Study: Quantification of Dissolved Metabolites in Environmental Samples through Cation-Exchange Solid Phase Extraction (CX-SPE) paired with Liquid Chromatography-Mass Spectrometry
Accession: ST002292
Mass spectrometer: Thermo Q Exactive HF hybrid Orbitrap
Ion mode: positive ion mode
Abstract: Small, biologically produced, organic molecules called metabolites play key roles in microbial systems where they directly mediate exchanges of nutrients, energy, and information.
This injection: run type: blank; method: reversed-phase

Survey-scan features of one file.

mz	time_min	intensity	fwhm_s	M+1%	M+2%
158.981	7.51	1.2e5	165	-	-
295.275	7.51	8.1e4	4	-	-
237.196	7.51	6.9e4	3	-	-
287.164	7.52	3.1e5	3	-	-
125.082	7.52	7.4e4	73	-	-
269.157	7.52	1.3e5	3	-	-
251.071	7.52	1.2e5	6	-	-
116.015	7.52	8.0e4	11	-	-
331.215	7.52	7.0e4	3	-	-
331.133	7.53	3.4e5	5	-	-
173.096	7.53	1.8e5	4	-	-
261.185	7.53	1.4e5	3	-	-
285.151	7.53	7.6e4	3	-	-
124.544	7.53	2.6e5	73	-	-
217.086	7.53	1.0e5	3	-	-
238.180	7.53	8.6e4	3	-	-
306.207	7.53	8.1e4	5	-	-
334.181	7.54	8.2e4	6	-	-
261.149	7.54	3.4e5	4	19	-
264.160	7.54	2.0e5	4	16	-
384.181	7.54	1.9e5	5	27	-
332.137	7.54	9.0e4	5	-	-
235.076	7.54	8.8e4	7	-	-
153.994	7.54	6.7e4	144	-	-
102.533	7.55	4.3e5	144	-	-
190.123	7.55	2.8e5	3	13	-
219.138	7.55	1.1e5	4	-	-
263.165	7.55	8.4e4	4	-	-
169.563	7.55	7.4e4	3	-	-
103.032	7.55	1.9e5	143	-	-
265.123	7.55	8.8e4	3	-	-
306.149	7.56	7.8e4	6	-	-
104.532	7.56	7.6e4	39	-	-
257.118	7.57	1.5e5	6	21	-
439.122	7.57	1.5e5	3	-	-
199.076	7.57	1.2e5	3	-	-
409.111	7.57	1.1e5	2	-	-
208.079	7.57	7.8e4	4	-	-
319.155	7.57	6.7e4	5	-	-
177.128	7.58	2.7e5	4	-	-
224.201	7.58	1.8e5	10	17	-
303.123	7.58	1.2e5	4	-	-
123.545	7.58	8.1e4	35	-	-
253.086	7.59	4.3e5	3	16	-
282.207	7.59	2.0e5	3	19	-
113.060	7.59	9.1e4	4	-	-
172.170	7.59	7.8e4	4	-	-
299.092	7.59	7.4e4	3	-	-
196.052	7.59	6.6e4	2	-	-
225.095	7.60	2.9e5	3	14	-
94.547	7.60	7.9e4	29	-	-
270.153	7.60	6.8e4	3	-	-
408.224	7.60	6.9e4	10	-	-
188.564	7.61	3.8e5	1	-	-
123.046	7.61	1.7e5	86	-	-
189.128	7.61	7.1e4	6	-	-
317.139	7.61	7.0e4	7	-	-
242.081	7.61	1.7e5	3	17	-
264.063	7.61	6.9e4	3	-	-
232.170	7.62	2.3e5	4	-	-
229.123	7.62	8.8e4	4	-	-
205.086	7.63	1.0e5	4	-	-
246.243	7.63	4.4e5	23	-	-
364.191	7.63	1.2e5	11	34	-
227.071	7.63	9.4e4	3	-	-
241.086	7.64	1.6e5	4	-	-
218.154	7.64	7.4e4	5	-	-
268.064	7.64	9.7e4	9	-	-
114.018	7.65	1.8e5	62	-	-
181.048	7.65	8.4e4	69	-	-
281.118	7.65	7.0e4	3	-	-
370.202	7.65	6.7e4	12	-	-
233.154	7.66	1.4e5	4	-	-
171.138	7.66	7.0e4	3	-	-
209.077	7.66	2.1e5	2	-	-
271.133	7.67	1.3e5	5	-	-
115.016	7.67	1.2e5	44	-	-
211.115	7.68	4.0e5	3	15	-
214.180	7.68	1.2e5	20	-	-
244.134	7.68	1.2e5	3	-	-
232.528	7.68	8.0e4	1	-	-
227.107	7.68	7.9e4	4	-	-
132.531	7.68	6.9e4	33	-	-
280.134	7.68	1.7e5	3	-	-
318.556	7.68	8.5e4	2	-	-
188.561	7.69	3.8e5	6	-	-
237.131	7.69	1.7e5	3	-	-
180.544	7.69	1.6e5	6	-	-
200.586	7.69	1.6e5	2	-	-
209.578	7.69	1.5e5	3	-	-
147.035	7.69	1.2e5	7	-	-
286.095	7.69	9.9e4	3	-	-
323.047	7.69	6.8e4	1	-	-
180.575	7.70	2.5e5	2	-	-
324.033	7.70	1.2e5	6	-	-
554.100	7.70	9.0e4	4	-	-
183.989	7.70	7.2e4	41	-	-
323.092	7.70	2.6e5	4	-	-
354.034	7.70	2.0e5	2	-	-
210.572	7.70	1.7e5	3	-	-
511.627	7.70	1.7e5	3	-	-
201.044	7.70	1.5e5	6	-	-
174.954	7.70	1.3e5	6	-	-
526.145	7.70	9.5e4	4	-	-
545.123	7.70	8.4e4	4	-	-
331.037	7.70	7.8e4	2	-	-
356.086	7.70	6.8e4	3	-	-
277.098	7.71	4.9e5	4	20	-
295.105	7.71	4.5e5	4	-	-
189.065	7.71	3.6e5	3	-	-
263.084	7.71	3.1e5	4	-	-
501.096	7.71	3.1e5	4	-	-
276.588	7.71	2.8e5	4	-	-
200.045	7.71	2.8e5	5	-	-
315.096	7.71	2.6e5	4	-	-
456.148	7.71	1.9e5	2	39	-
725.211	7.71	1.9e5	2	-	-
449.141	7.71	1.5e5	2	-	-
491.110	7.71	1.4e5	4	-	-
275.594	7.71	1.3e5	4	-	-
255.573	7.71	1.3e5	5	-	-
503.093	7.71	1.1e5	5	-	-
283.576	7.71	1.1e5	3	-	-
405.085	7.71	1.1e5	3	-	-
142.000	7.71	9.8e4	3	-	-
330.059	7.71	9.7e4	5	-	-
343.014	7.71	9.3e4	5	-	-
546.115	7.71	9.0e4	2	-	-
284.074	7.71	8.1e4	3	-	-
268.133	7.71	8.0e4	3	-	-
209.988	7.71	7.5e4	110	-	-
313.144	7.71	6.7e4	4	-	-
298.042	7.71	3.8e5	5	-	-
369.102	7.71	3.5e5	2	39	-
222.510	7.71	2.9e5	4	-	-
453.628	7.71	2.8e5	2	-	-
287.071	7.71	2.8e5	3	29	-
439.122	7.71	2.2e5	4	35	-
373.100	7.71	1.9e5	2	34	-
271.097	7.71	1.8e5	5	-	-
382.044	7.71	1.5e5	6	-	-
91.042	7.71	1.5e5	2	-	-
295.601	7.71	1.5e5	4	-	-
159.027	7.71	1.4e5	3	-	-
343.091	7.71	1.3e5	4	-	-
197.046	7.71	1.3e5	6	-	-
200.038	7.71	1.2e5	4	-	-
449.657	7.71	1.1e5	2	-	-
233.565	7.71	9.7e4	4	-	-
247.097	7.71	8.5e4	2	-	-
272.186	7.71	8.3e4	3	-	-
449.155	7.72	5.1e5	3	-	-
182.027	7.72	4.1e5	3	-	-
466.660	7.72	4.1e5	3	51	-
259.148	7.72	3.8e5	7	-	-
286.073	7.72	3.3e5	3	26	-
197.048	7.72	3.1e5	4	-	-
329.040	7.72	2.4e5	6	-	-
372.101	7.72	2.2e5	3	41	-
255.102	7.72	2.2e5	3	-	-
195.050	7.72	2.0e5	6	-	-
487.152	7.72	2.0e5	3	-	-
348.610	7.72	1.8e5	2	-	-
354.089	7.72	1.4e5	5	-	-
214.321	7.72	1.3e5	3	-	-
217.562	7.72	1.3e5	3	-	-
316.053	7.72	1.3e5	4	-	-
170.027	7.72	1.2e5	5	-	-
444.199	7.72	1.1e5	3	-	-
185.559	7.72	1.0e5	4	-	-
341.616	7.72	9.5e4	2	-	-
341.017	7.72	9.1e4	7	-	-
233.081	7.72	8.7e4	6	-	-
357.080	7.72	6.9e4	3	-	-
552.152	7.72	5.1e5	3	-	-
714.179	7.72	4.5e5	3	33	40
181.072	7.72	3.8e5	6	-	-
213.278	7.72	3.7e5	2	-	-
724.208	7.72	3.5e5	3	-	-
214.906	7.72	3.3e5	3	-	-
283.074	7.72	2.9e5	3	-	-
341.601	7.72	2.6e5	3	47	-
489.148	7.72	2.6e5	3	-	-
364.118	7.72	2.4e5	5	-	-
281.078	7.72	2.1e5	3	52	-
345.086	7.72	2.1e5	5	-	-
355.613	7.72	2.1e5	3	27	-
255.117	7.72	2.0e5	3	-	-
462.155	7.72	1.9e5	2	48	-
159.011	7.72	1.5e5	3	-	-
216.561	7.72	1.5e5	4	-	-
245.588	7.72	1.2e5	4	-	-
612.652	7.72	1.2e5	3	-	-
198.046	7.72	1.2e5	4	-	-
397.086	7.72	1.1e5	4	-	-
152.042	7.72	1.1e5	6	-	-
283.096	7.72	1.1e5	5	-	-
384.040	7.72	1.0e5	5	-	-
263.580	7.72	1.0e5	3	-	-
334.090	7.72	9.7e4	4	-	-
506.111	7.72	9.3e4	4	-	-
168.547	7.72	8.7e4	6	-	-
303.589	7.72	7.6e4	3	-	-
556.097	7.72	7.6e4	4	-	-
213.281	7.72	7.0e4	3	-	-
267.100	7.73	4.3e5	4	29	-
233.063	7.73	4.1e5	4	-	-
353.127	7.73	4.0e5	3	36	-
317.091	7.73	2.9e5	5	-	-
404.584	7.73	2.3e5	3	-	-
450.083	7.73	2.2e5	4	-	-
119.063	7.73	2.0e5	4	-	-
200.586	7.73	1.8e5	3	-	-
288.071	7.73	1.7e5	3	-	-
246.059	7.73	1.7e5	5	-	-
283.006	7.73	1.5e5	7	-	-
618.168	7.73	1.5e5	2	-	-
261.563	7.73	1.5e5	4	-	-
331.616	7.73	1.4e5	3	53	-
202.043	7.73	1.4e5	5	-	-
371.086	7.73	1.4e5	4	-	-
367.107	7.73	1.4e5	3	-	-
184.540	7.73	1.3e5	5	-	-
213.859	7.73	1.3e5	4	-	-
253.119	7.73	1.3e5	3	-	-
336.160	7.73	1.2e5	6	-	-
159.024	7.73	1.1e5	3	-	-
252.046	7.73	1.1e5	6	-	-
447.348	7.73	1.1e5	5	-	-
343.062	7.73	1.0e5	5	-	-
278.085	7.73	9.7e4	4	-	-
213.797	7.73	9.7e4	3	-	-
91.030	7.73	9.0e4	9	-	-
296.000	7.73	9.0e4	3	-	-
252.973	7.73	8.6e4	5	-	-
293.169	7.73	7.1e4	10	-	-
168.050	7.73	3.1e5	6	-	-
380.631	7.73	3.1e5	3	40	-
372.064	7.73	3.0e5	6	-	-
180.573	7.73	2.2e5	4	-	-
212.074	7.73	2.1e5	5	-	-
222.513	7.73	2.1e5	5	-	-
296.038	7.73	1.7e5	5	-	-
425.097	7.73	1.3e5	4	-	-
303.076	7.73	1.2e5	5	-	-
286.614	7.73	1.2e5	4	-	-
409.057	7.73	1.1e5	3	-	-
195.138	7.73	9.2e4	15	-	-
528.142	7.73	6.9e4	2	-	-
254.574	7.74	3.2e5	4	-	-
175.535	7.74	2.0e5	6	-	-
321.050	7.74	1.9e5	6	-	-
254.118	7.74	1.4e5	4	-	-
314.090	7.74	1.3e5	5	-	-
445.109	7.74	1.1e5	2	-	-
255.138	7.74	1.0e5	2	-	-
192.057	7.74	1.0e5	5	-	-
220.105	7.74	7.4e4	3	-	-
405.116	7.74	5.1e5	2	30	-
209.573	7.74	3.6e5	6	17	-
280.023	7.74	2.5e5	6	-	-
110.522	7.74	1.9e5	2	-	-
197.565	7.74	1.3e5	6	-	-
295.227	7.74	1.2e5	2	-	-
195.550	7.74	1.1e5	5	-	-
279.031	7.75	5.0e5	6	-	-
262.050	7.75	4.7e5	6	-	-
237.001	7.75	2.4e5	6	-	-
348.275	7.75	2.2e5	4	-	-
255.011	7.75	1.4e5	6	-	-
195.974	7.75	1.3e5	6	-	-
502.100	7.75	1.0e5	4	-	-
386.999	7.75	8.6e4	6	-	-
219.102	7.75	4.3e5	4	-	-
180.575	7.75	2.7e5	4	-	-
350.176	7.75	1.0e5	8	-	-
221.117	7.75	9.9e4	3	-	-
251.107	7.75	9.4e4	2	-	-
249.113	7.75	8.8e4	3	-	-
318.556	7.75	8.7e4	2	-	-
203.107	7.76	2.8e5	4	-	-
227.070	7.76	2.2e5	3	-	-
228.062	7.76	1.6e5	4	-	-
210.059	7.76	8.2e4	48	-	-
225.058	7.76	9.0e4	3	-	-
177.128	7.76	8.4e4	4	-	-
187.112	7.76	7.4e4	5	-	-
259.097	7.76	7.4e4	6	-	-
253.041	7.77	8.7e4	3	-	-
408.223	7.77	8.5e4	3	-	-
215.070	7.77	7.7e4	13	-	-
148.019	7.77	7.6e4	61	-	-
208.079	7.77	2.4e5	4	-	-
185.154	7.77	7.8e4	3	-	-
317.139	7.78	2.0e5	3	18	-
167.143	7.78	7.7e4	3	-	-
277.155	7.78	1.8e5	3	-	-
298.144	7.78	1.2e5	3	-	-
291.159	7.78	6.8e4	6	-	-
102.092	7.79	2.1e5	25	-	-
315.150	7.79	1.1e5	12	-	-
253.086	7.79	1.6e5	9	-	-
176.014	7.79	9.1e4	30	-	-
258.207	7.80	2.3e5	3	-	-
235.133	7.80	2.0e5	4	-	-
251.128	7.80	6.6e4	5	-	-
304.176	7.80	2.8e5	3	14	-
217.123	7.80	2.5e5	5	16	-
113.060	7.80	1.5e5	3	-	-
332.207	7.80	7.3e4	3	-	-
309.131	7.81	1.5e5	3	-	-
124.041	7.82	1.3e5	20	-	-
275.074	7.82	7.5e4	3	-	-
194.154	7.83	1.4e5	9	-	-
261.185	7.83	1.2e5	3	-	-
270.153	7.83	2.8e5	8	15	-
181.159	7.83	1.4e5	3	-	-
194.066	7.83	1.0e5	3	-	-
163.148	7.83	7.7e4	7	-	-
303.171	7.83	6.8e4	3	-	-
242.121	7.84	2.1e5	9	-	-
155.994	7.84	1.3e5	315	-	-
232.170	7.84	1.1e5	5	-	-
241.123	7.84	9.0e4	4	-	-
125.038	7.85	1.8e5	273	-	-
158.962	7.85	1.0e5	62	-	-
181.065	7.85	7.1e4	3	-	-
222.512	7.85	7.0e4	13	-	-
126.990	7.85	6.9e4	98	-	-
102.041	7.85	6.7e4	4	-	-
268.064	7.85	1.1e5	12	-	-
465.138	7.86	8.1e4	3	-	-
225.055	7.86	8.0e4	3	-	-
258.149	7.87	1.2e5	7	-	-
265.104	7.88	1.6e5	3	-	-
208.597	7.88	7.9e4	4	-	-
179.107	7.89	3.0e5	4	9	-
199.170	7.89	2.0e5	7	-	-
262.238	7.89	7.4e4	12	-	-
272.186	7.89	2.2e5	3	-	-
114.039	7.89	7.0e4	37	-	-
260.201	7.90	2.6e5	4	20	-
211.115	7.90	1.9e5	3	-	-
231.102	7.90	1.2e5	5	-	-
300.217	7.90	1.1e5	4	-	-
299.128	7.90	8.4e4	5	-	-
364.191	7.90	8.2e4	7	-	-
237.091	7.90	1.1e5	3	-	-
222.565	7.91	1.3e5	3	31	-
283.097	7.91	4.2e5	3	19	-
300.124	7.91	1.1e5	3	-	-
172.170	7.92	3.4e5	3	12	-
237.131	7.92	1.9e5	10	16	-
189.091	7.92	1.6e5	5	-	-
186.186	7.93	1.4e5	4	-	-
287.106	7.93	1.3e5	3	-	-
315.138	7.93	1.0e5	3	-	-
282.113	7.93	2.0e5	3	16	-
152.144	7.93	1.1e5	3	-	-
201.551	7.93	6.8e4	5	-	-
439.122	7.93	6.7e4	4	-	-
116.002	7.94	1.7e5	124	-	-
446.110	7.94	9.8e4	2	-	-
182.599	7.94	6.9e4	4	-	-
266.173	7.95	2.1e5	3	13	-
289.249	7.95	2.0e5	4	-	-
198.186	7.95	1.6e5	4	-	-
189.128	7.95	1.5e5	4	-	-
323.204	7.95	1.0e5	3	-	-
364.197	7.96	1.5e5	3	-	-
341.121	7.96	1.2e5	3	-	-
180.175	7.96	7.1e4	4	-	-
319.139	7.96	2.0e5	3	14	-
261.113	7.96	1.0e5	5	-	-
447.348	7.96	9.3e4	2	-	-
384.181	7.96	9.2e4	5	-	-
221.100	7.97	1.9e5	3	-	-
225.544	7.97	1.2e5	2	-	-
130.087	7.97	1.0e5	3	-	-
281.118	7.97	8.9e4	4	-	-
269.148	7.97	4.8e5	3	-	-
247.166	7.97	4.3e5	3	14	-
292.223	7.97	2.3e5	3	20	-
176.083	7.97	1.3e5	3	-	-
331.133	7.97	1.2e5	5	-	-
197.154	7.97	8.3e4	5	-	-
149.133	7.97	6.9e4	3	-	-
231.159	7.98	3.4e5	3	15	-
196.597	7.98	1.4e5	2	-	-
213.149	7.98	1.3e5	3	-	-
351.160	7.98	1.2e5	3	-	-
167.143	7.98	9.4e4	3	-	-
255.138	7.99	2.4e5	3	22	-
306.026	7.99	9.1e4	8	-	-
192.565	7.99	1.2e5	5	-	-
190.050	8.00	2.1e5	4	-	-
167.999	8.00	9.8e4	214	-	-
257.118	8.00	9.0e4	13	-	-
232.191	8.00	7.8e4	9	-	-
245.079	8.01	3.6e5	4	12	-
